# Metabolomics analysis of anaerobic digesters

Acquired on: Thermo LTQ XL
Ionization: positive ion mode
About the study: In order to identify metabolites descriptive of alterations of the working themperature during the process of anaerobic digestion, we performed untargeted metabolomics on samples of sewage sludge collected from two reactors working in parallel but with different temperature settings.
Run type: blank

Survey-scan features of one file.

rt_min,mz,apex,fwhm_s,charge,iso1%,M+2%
0.75,59.060,2.4e5,7,-,-,-
0.75,377.326,1.2e4,8,-,-,-
0.76,164.110,3.0e5,5,-,-,-
0.80,438.378,1.5e4,5,-,-,-
0.80,239.149,1.3e4,7,-,-,-
0.81,482.404,7.7e4,4,-,-,-
0.81,112.895,6.2e4,17,-,-,-
0.81,251.185,5.2e4,3,-,-,-
0.81,496.420,3.2e4,6,-,-,-
0.81,193.143,2.5e4,5,-,-,-
0.83,199.001,3.4e5,4,-,-,-
0.83,64.015,2.4e5,29,-,-,-
0.83,157.974,9.6e4,4,-,-,-
0.83,200.996,8.5e4,4,-,-,-
0.83,183.061,5.6e4,4,-,-,-
0.83,324.061,5.3e4,8,-,-,-
0.83,526.430,4.1e4,3,-,-,-
0.83,81.520,4.1e4,6,-,-,-
0.83,268.097,2.6e4,14,-,-,-
0.83,159.970,2.5e4,7,-,-,-
0.83,114.892,2.4e4,14,-,-,-
0.83,96.921,2.3e4,6,-,-,-
0.83,553.209,2.2e4,7,-,-,-
0.83,124.024,1.7e4,8,-,-,-
0.83,156.984,1.5e4,7,-,-,-
0.83,83.060,1.4e4,10,-,-,-
0.83,154.977,1.4e4,8,-,-,-
0.83,142.035,1.4e4,6,-,-,-
0.83,609.176,9.5e3,10,-,-,-
0.84,302.305,1.7e5,4,-,-,-
0.84,358.368,1.5e5,4,1,18,-
0.84,330.336,9.5e4,5,1,17,-
0.84,158.012,7.8e4,5,-,-,-
0.84,60.044,6.9e4,5,-,-,-
0.84,165.050,6.5e4,7,1,9,-
0.84,356.352,6.1e4,5,-,-,-
0.84,328.321,5.9e4,4,-,-,-
0.84,370.331,5.7e4,5,-,-,-
0.84,372.347,5.2e4,4,-,-,-
0.84,196.918,4.4e4,8,-,-,-
0.84,274.274,2.7e4,3,-,-,-
0.84,344.316,2.3e4,5,-,-,-
0.84,270.095,9.0e3,5,-,-,-
0.86,196.952,5.2e4,9,-,-,-
0.86,184.045,2.5e4,7,-,-,-
0.86,277.104,1.5e4,10,-,-,-
0.86,354.907,8.9e3,5,-,-,-
0.86,236.946,8.7e3,6,-,-,-
0.86,213.113,8.4e3,12,-,-,-
0.87,158.996,8.6e4,7,-,-,-
0.87,256.964,3.9e4,7,-,-,-
0.87,256.939,2.4e4,7,-,-,-
0.87,390.358,1.4e4,5,-,-,-
0.87,114.091,1.4e4,29,-,-,-
0.87,261.131,8.5e3,11,-,-,-
0.87,269.097,8.4e3,7,-,-,-
0.89,165.109,4.7e4,11,-,-,-
0.89,118.086,3.4e4,4,-,-,-
0.89,192.141,3.3e4,10,-,-,-
0.89,365.157,9.2e3,8,-,-,-
0.89,282.013,8.1e3,5,-,-,-
0.90,344.167,2.1e4,10,-,-,-
0.90,266.157,1.3e4,9,-,-,-
0.90,178.125,1.3e4,9,-,-,-
0.90,274.237,8.9e3,5,-,-,-
0.92,123.091,1.7e5,6,-,-,-
0.92,204.141,1.1e4,13,-,-,-
0.96,124.086,2.6e4,13,-,-,-
0.96,246.206,2.3e4,16,-,-,-
0.96,170.128,1.4e4,13,-,-,-
0.98,79.989,3.1e5,4,-,-,-
0.98,118.086,5.1e4,15,-,-,-
0.98,101.071,2.0e4,22,-,-,-
0.98,176.139,1.9e4,9,-,-,-
0.99,165.109,5.5e4,12,-,-,-
1.01,136.940,2.0e5,7,-,-,-
1.01,112.895,7.1e4,5,-,-,-
1.01,114.892,2.2e4,4,-,-,-
1.01,164.113,1.9e4,10,-,-,-
1.01,398.001,1.9e4,11,-,-,-
1.01,138.938,1.8e4,9,-,-,-
1.01,98.975,1.7e4,7,-,-,-
1.01,286.105,1.3e4,20,-,-,-
1.02,88.075,3.6e5,6,-,-,-
1.02,120.966,6.3e4,8,-,-,-
1.02,104.992,2.7e4,7,-,-,-
1.02,81.520,2.6e4,5,-,-,-
1.02,286.106,1.5e4,19,-,-,-
1.02,96.921,1.5e4,12,-,-,-
1.02,238.943,1.2e4,9,-,-,-
1.02,98.918,1.0e4,7,-,-,-
1.02,196.853,8.6e3,16,-,-,-
1.04,308.095,1.1e5,14,1,9,7
1.04,104.992,4.0e4,10,-,-,-
1.04,200.996,3.7e4,12,-,-,-
1.04,423.995,2.1e4,14,-,-,-
1.04,553.209,2.0e4,8,-,-,-
1.04,609.176,1.5e4,10,-,-,-
1.04,288.117,1.2e4,16,-,-,-
1.04,399.999,9.5e3,8,-,-,-
1.04,382.028,9.1e3,15,-,-,-
1.05,287.117,1.6e5,31,1,9,-
1.05,268.103,1.3e5,19,-,-,-
1.05,120.966,5.4e4,12,-,-,-
1.05,194.854,5.2e4,328,-,-,-
1.05,368.028,4.4e4,42,1,18,-
1.05,268.098,2.4e4,10,-,-,-
1.07,178.880,1.8e4,9,-,-,-
1.07,286.098,9.5e3,8,-,-,-
1.08,81.988,3.6e4,11,-,-,-
1.08,325.073,3.5e4,18,-,-,-
1.08,157.974,3.1e4,32,-,-,-
1.08,101.071,2.4e4,7,-,-,-
1.08,326.068,2.3e4,37,-,-,-
1.10,114.893,1.4e4,13,-,-,-
1.10,269.106,1.2e4,19,-,-,-
1.10,100.112,1.1e4,7,-,-,-
1.10,286.129,8.3e3,12,-,-,-
1.11,268.096,2.5e4,5,-,-,-
1.11,286.107,2.1e4,8,-,-,-
1.11,286.121,2.0e4,16,-,-,-
1.14,139.914,2.2e4,25,-,-,-
1.16,144.982,2.7e4,30,-,-,-
1.16,286.126,8.1e3,13,-,-,-
1.18,165.113,1.9e4,30,-,-,-
1.22,165.113,1.7e4,5,-,-,-
1.22,233.078,1.6e4,17,-,-,-
1.25,286.107,1.8e4,10,-,-,-
1.27,325.073,2.3e4,12,-,-,-
1.30,59.060,2.6e5,9,-,-,-
1.30,81.988,3.0e4,9,-,-,-
1.30,286.123,1.3e4,21,-,-,-
1.31,89.079,8.5e3,18,-,-,-
1.33,101.071,1.5e4,10,-,-,-
1.35,75.099,1.3e4,30,-,-,-
1.36,59.060,2.9e5,7,-,-,-
1.36,64.015,1.6e5,32,-,-,-
1.45,59.060,2.4e5,5,-,-,-
1.45,286.107,1.3e4,17,-,-,-
1.45,269.101,9.5e3,9,-,-,-
1.47,118.086,1.6e4,9,-,-,-
1.48,81.988,3.5e4,21,-,-,-
1.48,104.992,1.6e4,18,-,-,-
1.48,173.078,1.2e4,21,-,-,-
1.53,325.073,2.2e4,51,-,-,-
1.56,64.015,1.8e5,7,-,-,-
1.56,189.052,2.1e4,38,-,-,-
1.58,59.060,2.7e5,4,-,-,-
1.58,151.096,2.4e4,59,-,-,-
1.59,74.097,9.4e3,7,-,-,-
1.67,164.110,3.7e5,8,-,-,-
1.69,217.104,2.3e4,34,-,-,-
1.69,89.079,8.9e3,15,-,-,-
1.73,326.067,1.5e4,10,-,-,-
1.75,268.096,2.5e4,9,-,-,-
1.75,286.106,1.1e4,9,-,-,-
1.75,96.921,8.1e3,5,-,-,-
1.77,268.098,1.8e4,6,-,-,-
1.80,164.110,3.6e5,8,1,4,-
1.80,101.070,2.0e4,12,-,-,-
1.83,59.060,2.5e5,11,-,-,-
1.84,114.091,1.2e4,10,-,-,-
1.86,64.015,1.6e5,7,-,-,-
1.86,195.122,5.1e4,48,-,-,-
1.87,59.060,2.3e5,4,-,-,-
1.87,172.152,8.1e3,35,-,-,-
1.89,233.078,2.2e4,61,-,-,-
1.89,286.105,1.1e4,26,-,-,-
1.94,326.066,1.2e4,44,-,-,-
1.94,96.921,1.1e4,6,-,-,-
1.95,104.992,1.5e4,15,-,-,-
1.98,114.892,1.3e4,37,-,-,-
2.03,60.044,3.5e4,24,-,-,-
2.05,288.117,9.7e3,8,-,-,-
2.08,120.966,1.5e4,8,-,-,-
2.08,286.106,1.1e4,38,-,-,-
2.14,165.113,1.3e4,31,-,-,-
2.16,123.092,1.4e4,16,-,-,-
2.16,286.120,1.3e4,44,-,-,-
2.17,59.060,2.5e5,17,-,-,-
2.17,326.068,1.8e4,60,-,-,-
2.20,75.099,1.2e4,40,-,-,-
2.23,59.060,2.0e5,8,-,-,-
2.25,118.086,1.3e4,18,-,-,-
2.25,104.992,1.2e4,10,-,-,-
2.27,151.096,1.9e4,85,-,-,-
2.27,157.169,8.4e3,15,-,-,-
2.28,59.060,2.2e5,8,-,-,-
2.30,64.015,1.8e5,18,-,-,-
2.30,136.061,1.5e4,77,-,-,-
2.31,136.062,9.4e3,8,-,-,-
2.33,101.071,3.4e4,40,-,-,-
2.33,96.921,1.1e4,10,-,-,-
2.36,200.996,1.3e4,5,-,-,-
2.36,149.023,8.4e3,48,-,-,-
2.38,325.072,1.6e4,13,-,-,-
2.38,114.893,8.3e3,13,-,-,-
2.39,59.060,2.4e5,6,-,-,-
2.42,268.097,2.2e4,5,-,-,-
2.42,100.112,1.0e4,5,-,-,-
2.44,286.121,1.2e4,23,-,-,-
2.45,287.116,8.3e4,39,-,-,-
2.48,120.966,1.1e4,10,-,-,-
2.50,114.091,1.3e4,27,-,-,-
2.56,164.110,3.1e5,16,-,-,-
2.58,286.107,1.0e4,18,-,-,-
2.59,64.015,1.6e5,4,-,-,-
2.59,114.892,1.9e4,10,-,-,-
2.61,59.060,2.3e5,8,-,-,-
2.66,59.060,2.2e5,8,-,-,-
2.67,118.086,1.4e4,37,-,-,-
2.69,286.123,9.6e3,8,-,-,-
2.70,325.072,1.8e4,20,-,-,-
2.70,286.107,1.2e4,6,-,-,-
2.70,165.113,1.0e4,11,-,-,-
2.72,288.117,1.0e4,12,-,-,-
2.73,120.966,1.3e4,11,-,-,-
2.75,96.922,1.3e4,15,-,-,-
2.77,123.092,1.5e4,6,-,-,-
2.77,165.113,1.3e4,7,-,-,-
2.81,325.072,1.8e4,7,-,-,-
2.83,60.044,3.4e4,12,-,-,-
2.84,81.988,3.3e4,36,-,-,-
2.86,83.060,8.2e3,19,-,-,-
2.88,59.060,2.8e5,7,-,-,-
2.88,64.015,2.1e5,8,-,-,-
2.88,114.091,1.4e4,91,-,-,-
2.89,114.893,8.8e3,28,-,-,-
2.94,83.060,9.5e3,13,-,-,-
2.97,210.993,9.1e3,11,-,-,-
2.98,164.110,3.4e5,33,-,-,-
2.98,286.120,1.3e4,31,-,-,-
2.98,75.099,1.2e4,28,-,-,-
2.98,286.106,1.1e4,21,-,-,-
3.00,100.112,9.9e3,16,-,-,-
3.05,64.015,2.0e5,20,-,-,-
3.05,120.966,9.7e3,9,-,-,-
3.06,287.116,7.8e4,34,-,-,-
3.12,59.060,2.2e5,8,-,-,-
3.14,325.073,2.1e4,37,-,-,-
3.16,114.091,1.7e4,19,-,-,-
3.19,59.060,2.7e5,7,-,-,-
3.20,165.113,1.3e4,11,-,-,-
3.20,286.121,1.1e4,18,-,-,-
3.26,267.172,8.4e3,31,-,-,-
3.31,59.060,1.9e5,5,-,-,-
3.31,165.113,1.0e4,7,-,-,-
3.33,114.091,1.5e4,27,-,-,-
3.33,239.148,1.3e4,57,-,-,-
3.33,118.086,1.1e4,6,-,-,-
3.36,286.105,9.6e3,20,-,-,-
3.37,609.175,8.3e3,7,-,-,-
3.39,64.015,2.0e5,7,-,-,-
3.39,326.068,1.5e4,69,-,-,-
3.39,83.060,8.9e3,19,-,-,-
3.44,164.110,3.0e5,6,-,-,-
3.44,139.914,2.4e4,83,-,-,-
3.44,146.980,1.4e4,7,-,-,-
3.44,89.079,1.1e4,24,-,-,-
3.44,100.112,8.7e3,16,-,-,-
3.44,143.081,8.3e3,7,-,-,-
3.45,64.015,2.1e5,9,-,-,-
3.45,286.107,1.5e4,17,-,-,-
3.45,104.992,1.3e4,10,-,-,-
3.47,60.044,3.7e4,29,-,-,-
3.47,96.921,1.1e4,28,-,-,-
3.48,183.061,8.1e3,9,-,-,-
3.51,83.060,1.1e4,11,-,-,-
3.55,325.072,1.9e4,7,-,-,-
3.55,120.966,1.2e4,18,-,-,-
3.58,164.110,3.0e5,7,1,4,-
3.58,207.159,1.7e4,97,-,-,-
3.58,130.157,9.2e3,8,-,-,-
3.61,268.097,1.9e4,11,-,-,-
3.61,124.086,9.6e3,20,-,-,-
3.62,104.992,1.0e4,10,-,-,-
3.64,288.117,1.3e4,6,-,-,-
3.66,164.110,3.1e5,9,-,-,-
3.66,157.169,8.6e3,5,-,-,-
3.69,325.072,1.6e4,8,-,-,-
3.70,114.892,1.5e4,30,-,-,-
3.73,64.015,1.8e5,4,-,-,-
3.73,112.895,6.0e4,147,-,-,-
3.75,100.112,1.0e4,4,-,-,-
3.78,325.072,1.5e4,8,-,-,-
3.80,96.922,9.0e3,8,-,-,-
3.83,59.060,2.4e5,6,-,-,-
3.83,60.044,4.7e4,67,-,-,-
3.84,164.110,2.9e5,14,-,-,-
3.86,64.015,1.9e5,7,-,-,-
3.86,326.065,1.1e4,8,-,-,-
3.87,59.060,2.6e5,6,-,-,-
3.87,325.073,2.0e4,19,-,-,-
3.87,124.087,1.2e4,6,-,-,-
3.89,114.091,1.7e4,24,-,-,-
3.89,306.264,1.0e4,5,-,-,-
3.89,195.855,9.0e3,24,-,-,-
3.91,83.060,9.9e3,7,-,-,-
3.92,96.921,1.1e4,35,-,-,-
3.97,75.099,1.3e4,25,-,-,-
3.97,89.079,1.1e4,39,-,-,-
3.98,64.015,1.7e5,7,-,-,-
4.05,64.015,1.7e5,6,-,-,-
4.09,112.895,5.8e4,9,-,-,-
4.09,81.044,8.5e3,6,-,-,-
4.11,164.110,2.8e5,8,-,-,-
4.11,325.073,1.7e4,23,-,-,-
4.11,286.122,8.6e3,12,-,-,-
4.12,59.060,2.5e5,13,-,-,-
4.14,64.015,2.1e5,6,-,-,-
4.14,59.060,2.1e5,4,-,-,-
4.14,104.992,1.1e4,20,-,-,-
4.22,212.820,8.1e3,75,-,-,-
4.28,64.015,2.0e5,10,-,-,-
4.28,165.113,1.4e4,28,-,-,-
4.28,123.092,9.6e3,26,-,-,-
4.33,268.097,2.0e4,21,-,-,-
4.38,64.015,2.1e5,6,-,-,-
4.38,96.921,9.9e3,27,-,-,-
4.38,377.326,8.4e3,14,-,-,-
4.41,164.110,2.9e5,13,-,-,-
4.45,118.086,1.3e4,21,-,-,-
4.45,165.113,1.2e4,13,-,-,-
4.47,59.060,2.3e5,3,-,-,-
4.47,79.991,9.3e3,6,-,-,-
4.52,59.060,2.4e5,7,-,-,-
4.53,123.092,1.6e4,16,-,-,-
4.56,64.015,2.1e5,7,-,-,-
4.59,165.113,1.2e4,11,-,-,-
4.59,200.023,8.1e3,6,-,-,-
4.61,81.987,4.0e4,86,-,-,-
4.61,172.152,9.7e3,8,-,-,-
4.63,286.107,1.1e4,5,-,-,-
4.64,59.060,2.4e5,9,1,2,-
4.64,114.091,1.6e4,46,-,-,-
4.64,286.123,8.6e3,11,-,-,-
4.66,164.110,3.0e5,9,-,-,-
4.66,171.149,8.1e4,102,-,-,-
4.69,325.073,1.9e4,25,-,-,-
4.69,286.107,8.9e3,5,-,-,-
4.70,196.853,8.8e3,23,-,-,-
4.72,198.185,2.9e4,287,-,-,-
4.72,114.091,1.1e4,21,-,-,-
4.75,96.922,8.1e3,10,-,-,-
4.77,64.015,2.1e5,9,-,-,-
4.77,124.087,8.5e3,15,-,-,-
4.81,120.966,1.1e4,15,-,-,-
4.81,279.159,9.5e3,23,-,-,-
4.84,286.108,1.5e4,9,-,-,-
4.86,286.121,1.2e4,9,-,-,-
4.88,195.087,8.2e3,25,-,-,-
4.91,164.110,3.3e5,12,1,4,-
4.91,96.921,1.2e4,20,-,-,-
4.91,286.106,1.1e4,12,-,-,-
4.92,146.980,1.2e4,27,-,-,-
4.95,59.060,2.5e5,6,-,-,-
4.95,143.081,8.6e3,53,-,-,-
4.98,326.067,1.8e4,58,-,-,-
4.98,482.404,1.1e4,33,-,-,-
4.98,288.117,9.1e3,16,-,-,-
5.00,168.068,1.1e4,29,-,-,-
5.00,100.112,8.2e3,49,-,-,-
5.01,83.060,1.2e4,7,-,-,-
5.05,151.096,1.9e4,96,-,-,-
5.09,268.096,3.0e4,7,-,-,-
5.09,288.117,9.6e3,6,-,-,-
5.14,64.015,2.3e5,6,-,-,-
5.14,325.073,2.2e4,20,-,-,-
5.15,59.060,3.2e5,19,-,-,-
5.15,165.112,1.5e4,15,-,-,-
5.15,286.122,1.1e4,16,-,-,-
5.15,96.921,1.1e4,15,-,-,-
5.17,118.086,1.9e4,50,-,-,-
5.17,326.065,1.5e4,7,-,-,-
5.20,286.107,1.2e4,18,-,-,-
5.22,83.060,1.3e4,33,-,-,-
5.22,89.079,1.0e4,18,-,-,-
5.23,64.015,2.5e5,21,-,-,-
5.23,286.107,2.3e4,10,-,-,-
5.25,325.072,2.6e4,6,-,-,-
5.26,326.067,1.7e4,30,-,-,-
5.29,64.015,2.6e5,6,-,-,-
5.29,288.117,1.1e4,12,-,-,-
5.32,286.108,1.8e4,12,-,-,-
5.34,325.072,2.1e4,8,-,-,-
5.34,165.113,1.7e4,11,-,-,-
5.39,75.099,1.0e4,4,-,-,-
5.42,112.050,8.5e3,28,-,-,-
5.45,64.015,2.9e5,9,-,-,-
5.46,104.992,1.6e4,28,-,-,-
5.48,123.092,1.8e4,9,-,-,-
5.48,324.062,1.2e4,8,-,-,-
5.49,325.072,2.5e4,6,-,-,-
5.49,114.091,1.7e4,23,-,-,-
5.51,286.120,2.0e4,23,-,-,-
5.51,178.880,1.7e4,40,-,-,-
5.51,136.061,1.7e4,23,-,-,-
5.54,75.099,1.3e4,15,-,-,-
5.57,96.921,1.4e4,35,-,-,-
5.59,199.038,1.1e4,6,-,-,-
